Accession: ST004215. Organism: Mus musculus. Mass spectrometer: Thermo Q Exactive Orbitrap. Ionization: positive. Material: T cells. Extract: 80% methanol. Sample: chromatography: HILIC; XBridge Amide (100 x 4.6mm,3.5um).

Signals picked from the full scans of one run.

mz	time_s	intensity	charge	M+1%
162.091	108	2.2e4	-	-
138.055	109	3.1e4	-	-
165.066	109	3.0e4	-	-
215.102	111	3.1e4	-	-
150.066	111	2.8e4	-	-
123.920	111	2.0e4	-	-
229.100	113	3.0e4	-	-
256.165	113	2.8e4	-	-
168.102	113	2.4e4	-	-
209.092	115	1.6e5	-	-
163.133	115	9.7e4	-	-
128.107	115	6.8e4	-	-
166.093	115	5.3e4	-	-
197.092	115	5.0e4	-	-
81.047	115	3.5e4	-	-
187.086	115	2.7e4	-	-
150.091	115	2.6e4	-	-
237.979	115	2.5e4	-	-
216.122	115	2.3e4	-	-
125.042	115	2.0e4	-	-
135.101	116	2.5e4	-	-
272.185	116	2.4e4	-	-
156.113	116	2.3e4	-	-
203.117	116	2.1e4	-	-
152.143	118	1.7e5	-	-
154.159	118	6.1e4	-	-
156.081	118	4.3e4	-	-
136.112	118	3.5e4	-	-
106.068	118	2.5e4	-	-
193.170	118	2.5e4	-	-
214.118	120	4.6e4	-	-
200.128	120	3.0e4	-	-
101.107	120	2.5e4	-	-
105.070	120	2.1e4	-	-
132.098	121	3.6e5	-	-
132.120	121	1.1e5	-	-
138.066	121	9.1e4	-	-
241.154	121	2.8e4	-	-
227.122	121	2.5e4	-	-
188.092	121	2.4e4	-	-
113.034	121	2.1e4	-	-
132.097	123	4.9e5	-	-
109.917	123	3.6e4	-	-
154.061	123	3.4e4	-	-
157.108	123	2.3e4	-	-
246.098	123	2.2e4	-	-
86.060	125	1.4e5	-	-
118.082	125	1.1e5	-	-
95.024	125	8.7e4	-	-
74.096	126	4.5e5	-	-
116.082	126	2.3e4	-	-
230.810	126	2.0e4	-	-
198.132	126	2.0e4	-	-
240.134	128	4.0e4	-	-
208.108	130	5.9e4	-	-
132.115	130	3.4e4	-	-
115.123	130	2.7e4	-	-
159.076	130	2.3e4	-	-
124.076	132	2.6e4	-	-
216.134	132	2.4e4	-	-
243.134	132	2.4e4	-	-
190.118	132	2.4e4	-	-
178.097	133	2.9e4	-	-
249.123	133	2.5e4	-	-
180.102	133	2.3e4	-	-
140.068	135	6.0e4	-	-
195.076	135	3.9e4	-	-
219.185	135	3.3e4	-	-
230.149	135	3.2e4	-	-
186.087	135	2.9e4	-	-
114.103	135	2.6e4	-	-
132.123	135	2.3e4	-	-
150.128	135	2.2e4	-	-
104.107	137	5.3e5	1	5
191.154	137	1.2e5	-	-
156.042	137	6.2e4	-	-
196.164	137	5.5e4	-	-
193.145	137	4.3e4	-	-
258.124	137	2.1e4	-	-
205.170	138	3.0e5	1	12
207.185	138	3.8e4	-	-
127.098	138	2.6e4	-	-
150.102	138	2.3e4	-	-
207.124	138	2.2e4	-	-
155.081	140	1.1e5	-	-
244.119	140	3.7e4	-	-
273.134	140	2.9e4	-	-
122.060	140	2.7e4	-	-
254.160	140	2.5e4	-	-
214.134	140	2.3e4	-	-
184.133	142	2.3e4	-	-
60.064	142	2.3e4	-	-
103.050	142	2.2e4	-	-
200.023	143	3.4e4	-	-
236.915	143	2.6e4	-	-
183.061	143	2.5e4	-	-
120.093	143	2.2e4	-	-
206.077	145	7.4e4	-	-
129.139	145	6.7e4	-	-
190.097	145	6.4e4	-	-
